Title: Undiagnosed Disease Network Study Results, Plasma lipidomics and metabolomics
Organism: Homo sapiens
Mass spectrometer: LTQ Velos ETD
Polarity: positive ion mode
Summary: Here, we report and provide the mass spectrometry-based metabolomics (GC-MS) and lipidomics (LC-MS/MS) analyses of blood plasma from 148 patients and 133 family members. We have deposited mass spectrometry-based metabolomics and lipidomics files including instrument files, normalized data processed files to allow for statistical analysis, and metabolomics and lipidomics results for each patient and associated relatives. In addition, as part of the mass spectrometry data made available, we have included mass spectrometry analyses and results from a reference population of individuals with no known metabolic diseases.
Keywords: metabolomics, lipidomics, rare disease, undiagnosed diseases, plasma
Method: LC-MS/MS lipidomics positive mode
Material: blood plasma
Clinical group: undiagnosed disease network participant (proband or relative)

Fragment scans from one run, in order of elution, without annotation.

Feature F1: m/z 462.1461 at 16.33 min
99.8748, 59
111.1454, 56
149.0450, 241
150.0434, 88
163.1444, 57
224.8691, 58
240.8944, 55
284.9218, 62
307.9821, 57
341.0194, 271
342.0179, 999
359.0278, 223
360.0288, 797
384.0166, 56
397.7231, 56
430.0901, 384

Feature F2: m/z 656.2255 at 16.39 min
207.0249, 16
237.0157, 347
237.9148, 10
311.0293, 62
355.0189, 24
371.0392, 43
385.0517, 30
429.0142, 11
445.0226, 31
459.0217, 15
606.1541, 133
607.0825, 999
607.8004, 68

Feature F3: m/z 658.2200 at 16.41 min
163.0604, 70
165.0572, 16
181.0710, 11
237.0795, 999
238.0800, 302
239.0760, 428
281.0510, 10
311.0982, 49
312.0996, 25
313.0953, 47

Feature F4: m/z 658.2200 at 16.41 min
237.0770, 104
238.1453, 37
239.0974, 64
311.1071, 16
313.1103, 15
373.1913, 14
607.0034, 11
608.3611, 114
609.1576, 999

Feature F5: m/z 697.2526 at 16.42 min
263.2670, 23
311.3640, 55
505.4651, 25
514.5325, 31
516.4225, 408
517.5602, 263
518.5421, 35
534.4787, 252
535.4415, 151
549.3321, 22
561.7924, 42
567.3914, 44
573.7345, 29
598.6151, 25
599.5789, 28
606.3766, 23
637.5242, 45
638.4294, 999
639.5012, 60
640.4902, 50
655.4692, 35
657.2810, 23
659.4841, 31
662.3035, 40
665.1146, 23
678.3845, 59
679.5074, 194
680.4278, 99

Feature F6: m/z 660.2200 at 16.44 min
163.0605, 80
164.0600, 16
165.0572, 35
181.0718, 13
225.0608, 12
237.0795, 915
238.0800, 504
239.0760, 999
240.0774, 224
241.0724, 108
283.0494, 12
301.0611, 13
311.0968, 28
312.0987, 30
313.0951, 75
314.0952, 25
315.0934, 24
357.0694, 13
387.1161, 10

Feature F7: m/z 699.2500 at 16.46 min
264.8221, 328
284.9129, 100
295.1917, 286
311.3361, 131
357.2433, 133
367.1156, 75
409.2849, 126
413.2259, 228
419.1682, 254
427.1317, 286
493.1645, 85
494.5374, 139
532.5576, 308
533.5801, 82
539.4265, 78
559.0848, 100
583.5751, 243
607.3484, 99
611.9297, 81
619.3414, 84
630.5941, 94
639.4747, 373
640.3616, 999
661.1815, 109
668.4730, 203
670.4800, 83
681.4864, 409
682.5232, 380

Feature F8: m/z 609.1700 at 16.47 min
149.0450, 220
151.0411, 40
163.0605, 999
164.0597, 124
165.0571, 207
181.0710, 187
183.0675, 41
207.0324, 56
221.0843, 66
223.0822, 33
225.0430, 159
226.0443, 34
227.0394, 51
237.0796, 422
238.0798, 137
239.0762, 179
241.0394, 33
281.0512, 197
282.0517, 53
283.0489, 131
299.0635, 109
300.0618, 80
301.0590, 89
311.0979, 121
312.0979, 57
313.0959, 131
341.0186, 30
343.0169, 40

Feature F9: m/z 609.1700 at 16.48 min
133.0297, 77
133.9204, 30
134.9982, 36
148.9610, 85
149.9949, 41
162.9515, 926
163.8773, 242
164.9086, 261
180.9325, 64
207.0604, 37
222.9636, 32
236.9806, 999
238.0053, 357
238.9839, 579
281.1066, 41
281.9825, 42
283.0406, 51
311.0865, 677
312.1071, 366
312.9877, 598
357.0128, 25
385.0491, 356
386.0281, 322
387.0844, 684
431.0598, 65
505.0582, 37
552.3636, 34
591.4286, 50

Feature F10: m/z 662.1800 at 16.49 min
237.1172, 16
238.1001, 30
239.0470, 80
240.0446, 39
241.1575, 44
313.0537, 17
315.1024, 12
375.1226, 11
611.1662, 45
612.2498, 126
613.1230, 999

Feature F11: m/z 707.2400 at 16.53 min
184.0230, 115
185.1458, 45
195.0099, 45
236.2686, 29
307.0662, 44
329.1791, 29
386.2280, 29
417.1713, 27
454.9462, 28
462.3811, 33
493.1348, 26
522.2935, 37
524.4809, 32
551.1982, 26
598.0776, 64
607.2697, 43
629.4893, 36
635.7260, 34
646.4002, 58
647.4686, 138
648.3992, 999
651.3235, 256
660.6286, 34
661.4461, 80
674.9896, 35
688.4580, 54
689.5672, 90
690.7087, 74

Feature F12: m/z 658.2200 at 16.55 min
163.0606, 64
165.0574, 14
181.0718, 10
223.0649, 11
237.0796, 999
238.0801, 307
239.0761, 421
311.0983, 54
312.0996, 24
313.0964, 40

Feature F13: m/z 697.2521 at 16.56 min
212.9545, 51
259.2834, 43
299.1064, 63
306.7549, 80
361.2538, 51
399.1245, 32
408.8697, 97
505.3146, 34
514.4659, 145
516.3411, 423
517.4136, 447
519.6727, 30
534.5185, 95
535.5936, 46
554.9506, 26
567.1919, 95
581.6180, 60
602.2903, 92
612.9857, 44
622.2919, 33
636.4487, 33
638.5268, 999
639.6687, 98
653.5322, 60
654.5798, 39
667.3001, 36
679.3240, 245
680.3069, 220

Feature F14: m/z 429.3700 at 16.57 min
149.0345, 50
163.0906, 184
165.0407, 999
175.1212, 65
177.1326, 41
189.0821, 33
191.0891, 61
201.0964, 34
203.1846, 25
205.0963, 181
215.2245, 25
219.1053, 93
233.1227, 39
247.2036, 27
261.2105, 23
275.2234, 28
289.2139, 40
303.1937, 39
317.2409, 52
331.3260, 36
341.0390, 141
345.3927, 28
359.1994, 62
371.3559, 22
373.2954, 36
383.4660, 22
401.3042, 230
411.3474, 281

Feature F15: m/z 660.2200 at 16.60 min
108.9198, 12
118.1170, 14
124.0313, 11
133.8428, 11
163.0602, 71
164.0590, 18
165.0569, 27
237.0794, 860
238.0798, 519
239.0760, 999
240.0775, 215
241.0715, 129
260.1867, 13
295.1032, 12
311.0968, 24
312.0991, 30
313.0960, 66
314.1008, 27
392.1483, 12
455.4762, 11
580.3082, 13

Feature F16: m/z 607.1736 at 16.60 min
133.0499, 16
147.0657, 34
149.0450, 195
163.0606, 999
167.0554, 28
181.0712, 197
207.0323, 54
209.0130, 15
221.0848, 103
223.0272, 25
225.0432, 183
237.0796, 593
239.0951, 34
241.0377, 51
281.0514, 310
285.0098, 20
295.1021, 11
297.0457, 52
299.0621, 222
311.0984, 246
341.0180, 63
355.0695, 43
359.0291, 44
385.1162, 30
415.0384, 40
495.2664, 11

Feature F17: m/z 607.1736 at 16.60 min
132.9594, 64
148.9700, 53
162.9902, 792
180.9292, 36
207.0899, 51
221.0747, 16
222.9954, 38
225.0131, 13
237.0364, 999
281.0873, 58
311.0742, 745
355.0591, 31
385.0482, 748
429.1407, 57
471.2096, 11
495.2859, 13
502.9864, 18
549.2931, 10
551.2699, 67
561.5880, 12
588.3768, 20
589.5295, 29

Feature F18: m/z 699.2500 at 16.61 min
205.1869, 110
277.1205, 99
297.1282, 128
300.1567, 85
345.2621, 60
352.4000, 108
355.1994, 253
356.1158, 207
371.1038, 217
372.2390, 59
518.6259, 73
522.4373, 70
534.6367, 207
576.0173, 111
577.1968, 346
578.1196, 97
595.4391, 236
596.2175, 63
604.3666, 210
613.3273, 57
631.4284, 92
639.4345, 999
640.1047, 118
658.7333, 125
668.4757, 278
669.5208, 151
681.3826, 439
682.2632, 78

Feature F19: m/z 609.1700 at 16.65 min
100.8595, 46
127.0998, 47
149.0449, 252
151.0422, 54
163.0605, 999
164.0595, 129
165.0574, 243
181.0710, 181
183.0662, 51
207.0329, 58
225.0431, 146
237.0796, 420
238.0793, 136
239.0755, 167
281.0520, 169
282.0512, 64
283.0501, 123
299.0614, 124
301.0613, 140
307.0966, 59
311.0970, 162
313.0452, 55
353.2240, 51
353.7200, 47
357.3595, 59
423.1253, 47
445.1599, 44
526.9574, 49

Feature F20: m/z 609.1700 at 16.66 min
149.0476, 87
163.0663, 999
164.0296, 197
164.9729, 279
237.0042, 833
238.1047, 438
239.0674, 336
279.2856, 261
283.0573, 79
305.2641, 147
311.0223, 788
312.0128, 210
313.1395, 576
355.3553, 72
385.1353, 230
386.1212, 202
387.1212, 680
429.0654, 72
505.1538, 116
527.4667, 77
533.5352, 131
535.3909, 111
548.6656, 135
549.4327, 99
562.7093, 77
590.5853, 346
591.5582, 535
592.4854, 125

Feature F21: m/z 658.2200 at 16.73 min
163.0608, 72
237.0795, 999
238.0801, 308
239.0759, 411
311.0984, 53
312.1005, 16
313.0959, 49

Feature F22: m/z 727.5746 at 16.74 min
183.9783, 999
709.4315, 140
710.3715, 12

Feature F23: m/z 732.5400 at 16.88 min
183.9727, 999
184.9677, 310
186.0034, 116
591.4890, 80
714.6031, 18

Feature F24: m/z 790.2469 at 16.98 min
147.0658, 49
149.0449, 172
167.0569, 22
184.0733, 465
184.9600, 12
187.1562, 12
207.0313, 38
207.0547, 25
221.0849, 71
223.0640, 124
225.0431, 105
237.0794, 729
239.0954, 15
266.9988, 158
281.0512, 387
285.0099, 338
299.0618, 277
311.0989, 35
324.9869, 27
326.9659, 25
339.0395, 18
341.0179, 479
344.9781, 25
355.0699, 999
359.0289, 324
371.1012, 60
415.0378, 92
429.0878, 116

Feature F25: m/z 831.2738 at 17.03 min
184.0587, 999
185.0016, 49
185.9499, 70
280.9936, 56
284.8747, 50
355.1420, 117
357.1321, 66
450.4213, 72
474.3279, 82
477.4318, 86
488.9775, 472
489.6694, 78
492.4219, 65
543.2090, 153
577.6141, 90
611.5497, 73
647.5441, 191
712.7814, 64
727.2488, 202
739.9353, 125
740.9243, 73
772.2039, 213
773.4625, 106
778.9855, 60
797.7731, 52
802.9756, 83
813.7209, 120
815.4198, 84

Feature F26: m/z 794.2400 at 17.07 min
124.9999, 23
184.0733, 999
185.0769, 154
186.0775, 17

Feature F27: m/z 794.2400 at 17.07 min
184.0403, 999
185.0173, 154
281.1010, 70
282.1335, 33
282.9752, 90
284.2559, 33
343.0901, 31
356.2511, 34
357.1745, 72
373.1708, 46
374.1513, 34
430.1415, 46
431.1011, 119
432.1350, 67
433.1356, 110
445.1887, 30
447.2593, 68
449.1439, 28
503.1705, 28
504.1584, 48
505.1349, 232
506.1675, 175
507.0695, 164
522.3033, 29
735.4562, 103
743.3535, 38
745.0410, 460
759.1285, 264

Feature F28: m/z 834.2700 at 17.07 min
184.0888, 601
403.0575, 250
424.2625, 220
454.5287, 216
471.4849, 439
491.1077, 751
503.1937, 255
537.3969, 166
563.3677, 695
564.9577, 244
579.2894, 524
605.7694, 208
637.2066, 188
675.5236, 319
676.4681, 641
692.1753, 185
729.2381, 705
745.7329, 185
749.6639, 242
753.5028, 258
774.6521, 406
788.7488, 312
792.5901, 260
803.9267, 261
815.7554, 361
816.6912, 999
817.6401, 400
819.3519, 237

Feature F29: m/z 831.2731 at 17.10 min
183.9850, 999
184.9871, 49
222.1939, 85
250.2635, 296
264.2201, 110
269.2622, 24
453.1929, 23
488.4409, 373
489.5359, 108
490.5547, 79
502.3319, 36
506.4125, 480
507.4205, 79
542.5120, 31
647.5789, 99
648.5582, 39
669.7197, 44
674.9493, 39
689.3989, 41
711.6322, 34
729.5873, 43
739.6854, 29
749.4664, 33
770.4266, 173
771.5272, 439
772.5219, 460
813.4399, 142
814.7733, 54

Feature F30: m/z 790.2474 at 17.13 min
147.0654, 36
149.0449, 169
169.0395, 23
184.0735, 852
207.0314, 38
221.0838, 58
223.0636, 155
225.0429, 111
237.0795, 743
266.9990, 147
281.0512, 376
285.0099, 298
299.0619, 264
311.0982, 61
341.0175, 378
349.8132, 26
355.0702, 999
359.0284, 366
360.8507, 27
415.0360, 60
429.0874, 151
445.2318, 26
509.6639, 27
521.3511, 27
604.3192, 24
638.0173, 23
707.1294, 25
771.8997, 25

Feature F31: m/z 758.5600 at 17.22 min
184.0107, 999
185.0269, 299
186.0231, 101
495.4617, 11

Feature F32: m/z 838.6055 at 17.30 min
184.0264, 27
311.1908, 15
355.1242, 10
387.4069, 14
429.3697, 10
502.3746, 41
526.4902, 19
527.1904, 12
554.2635, 20
555.1699, 35
586.6005, 11
609.9346, 21
651.6806, 13
653.4858, 669
684.7888, 30
686.8799, 13
697.6032, 25
698.6390, 15
778.3829, 113
779.5236, 52
780.5773, 999
791.6033, 26
793.4635, 34
802.2487, 12
820.5153, 31

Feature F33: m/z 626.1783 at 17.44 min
147.0657, 15
149.0450, 64
163.0607, 43
221.0846, 155
237.0797, 290
239.0952, 47
266.9992, 53
281.0515, 127
285.0101, 98
299.0621, 94
341.0172, 18
344.9771, 12
355.0704, 999
359.0291, 11
371.0655, 30
400.9847, 79
415.0373, 71
418.9955, 26
429.0898, 12
489.0561, 27

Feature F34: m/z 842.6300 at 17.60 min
406.1112, 15
464.2400, 20
502.3451, 66
503.3495, 13
517.1426, 13
518.3715, 18
600.2606, 54
638.3779, 16
659.3928, 63
660.4111, 114
731.4019, 23
745.5379, 37
755.4976, 22
771.5005, 42
778.5023, 16
782.3666, 55
783.4420, 138
784.4940, 429
786.4145, 27
788.5290, 15
796.5560, 13
804.4813, 999
805.5427, 305
806.4741, 19
813.7611, 46
820.5178, 21
824.6085, 16
825.4112, 14

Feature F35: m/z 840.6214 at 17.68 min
312.3691, 29
477.5563, 25
502.3104, 56
538.4291, 31
558.3411, 24
584.3438, 26
599.4314, 33
654.5311, 35
655.6152, 152
657.5580, 86
658.7842, 28
687.9045, 27
746.7059, 54
752.3969, 35
753.5468, 38
755.5667, 25
775.6996, 26
780.5385, 62
781.6624, 324
782.6206, 999
783.4811, 37
787.4778, 27
792.6544, 25
793.5374, 25
804.6275, 111
805.5384, 95
822.8270, 69
823.6128, 45

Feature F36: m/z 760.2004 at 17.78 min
125.0001, 14
147.0655, 12
149.0449, 32
184.0734, 420
185.0770, 142
186.0778, 99
187.0815, 15
207.0323, 55
209.0121, 18
223.0639, 420
225.0430, 156
266.9991, 120
281.0513, 449
285.0098, 236
297.0828, 45
299.0619, 320
341.0179, 144
355.0702, 999
359.0286, 110
371.1008, 60
373.0817, 11
415.0381, 21
429.0885, 111
619.4691, 16

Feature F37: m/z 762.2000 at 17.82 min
149.0446, 98
184.0743, 167
223.0639, 695
224.0643, 172
225.0446, 360
226.0441, 88
227.0391, 102
266.9986, 159
268.9945, 93
281.0510, 639
282.0523, 267
283.0486, 343
285.0096, 408
286.0093, 133
287.0067, 181
299.0617, 505
300.0628, 204
301.0591, 239
341.0169, 190
342.0188, 72
343.0152, 147
355.0700, 999
356.0705, 500
357.0677, 848
359.0287, 168
361.0254, 140
430.0883, 74
431.0844, 99

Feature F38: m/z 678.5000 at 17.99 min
95.0852, 33
96.0886, 16
97.1010, 23
109.1011, 38
110.1044, 16
111.1165, 13
121.1012, 26
123.1169, 14
124.1209, 13
135.1170, 17
184.0733, 102
191.1790, 17
192.1829, 13
209.1901, 44
210.1936, 31
252.2310, 14
253.2525, 21
254.2568, 22
283.2284, 12
328.2958, 16
535.4719, 113
536.4761, 129
537.4788, 999

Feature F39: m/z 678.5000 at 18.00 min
535.4766, 122
536.5585, 178
537.4276, 999
661.4117, 11

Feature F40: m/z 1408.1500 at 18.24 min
367.0522, 18
685.4725, 33
686.4932, 37
703.5116, 899
704.4841, 999
705.4659, 195
717.5193, 36
718.5106, 33
807.5889, 12
886.5378, 503
887.5334, 724
888.5372, 167

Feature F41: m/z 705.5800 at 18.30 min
124.9997, 36
184.0732, 999
185.0768, 263
186.0776, 109

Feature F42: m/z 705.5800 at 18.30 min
184.0132, 999
184.9992, 274
186.0130, 99
685.8718, 11
686.5639, 41
687.4872, 112

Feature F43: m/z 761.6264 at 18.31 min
184.0012, 835
184.9828, 78
237.0338, 102
371.1316, 147
430.1538, 100
502.3926, 118
506.2969, 81
509.3207, 107
523.2509, 216
526.2796, 167
578.4977, 140
579.3063, 217
607.1848, 76
619.3743, 70
621.6217, 137
622.7145, 113
633.9905, 133
701.7149, 204
702.6011, 261
703.4941, 851
712.1116, 84
725.6617, 233
731.5516, 170
732.4720, 263
741.9496, 81
743.4652, 999
744.2648, 133
745.5114, 73

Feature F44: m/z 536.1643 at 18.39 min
147.0657, 127
149.0449, 503
167.0555, 61
207.0328, 10
221.0845, 136
223.0639, 114
225.0431, 34
239.0950, 45
281.0513, 999
297.0823, 19
299.0618, 697
326.9659, 120
341.0178, 151
344.9766, 166
355.0704, 30
359.0288, 120
415.0370, 573
503.1073, 35

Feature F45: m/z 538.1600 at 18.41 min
147.0657, 234
149.0449, 821
150.0437, 102
151.0415, 215
167.0556, 100
221.0844, 166
223.0667, 115
225.0578, 64
281.0512, 875
282.0516, 408
283.0485, 947
299.0617, 645
300.0621, 297
301.0590, 711
326.9638, 67
328.9634, 160
341.0173, 90
342.0175, 64
343.0152, 204
344.9768, 94
345.9766, 71
346.9744, 210
359.0287, 53
361.0261, 150
415.0364, 130
416.0374, 159
417.0349, 999
505.1070, 69

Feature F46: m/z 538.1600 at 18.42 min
280.9850, 107
281.9775, 50
282.9836, 144
298.8789, 25
300.0020, 12
300.9486, 28
504.1248, 45
505.0058, 485
519.9905, 69
521.0219, 999

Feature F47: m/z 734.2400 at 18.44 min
124.9998, 18
163.0606, 13
184.0734, 999
185.0770, 177
186.0779, 23
237.0796, 258
238.0802, 111
239.0761, 215
240.0767, 46
241.0732, 15
313.0948, 11

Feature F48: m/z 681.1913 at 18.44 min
147.0657, 19
149.0450, 90
163.0606, 264
167.0554, 12
181.0712, 47
207.0320, 20
221.0845, 88
223.0643, 18
225.0429, 60
237.0796, 999
239.0951, 25
266.9987, 16
281.0515, 110
285.0099, 18
297.0478, 15
299.0619, 84
311.0982, 65
341.0179, 21
355.0702, 65
359.0295, 14
415.0362, 18

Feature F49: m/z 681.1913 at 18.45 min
162.9880, 128
205.0820, 12
207.0991, 69
223.0428, 38
237.0616, 999
237.7842, 12
281.0448, 27
311.1875, 125
355.1618, 29
385.0943, 88
429.0771, 40
459.0762, 95
503.1266, 14

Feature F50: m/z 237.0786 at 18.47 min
104.0288, 999
137.0627, 137
180.0538, 78
196.1765, 381
208.0086, 149
219.0240, 717
220.1052, 188

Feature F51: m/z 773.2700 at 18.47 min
184.0873, 999
185.0985, 300
186.1085, 116
223.1685, 52
251.1779, 53
266.1578, 26
293.0389, 34
327.2273, 43
341.4196, 25
371.1140, 45
386.1530, 67
388.2663, 83
483.2936, 72
484.6974, 26
491.2764, 108
495.2784, 83
513.7908, 92
529.3788, 50
590.3915, 31
628.4048, 28
648.4534, 70
674.5864, 78
710.5052, 42
713.3899, 352
714.0446, 65
714.6589, 57
754.5276, 42
764.0831, 31
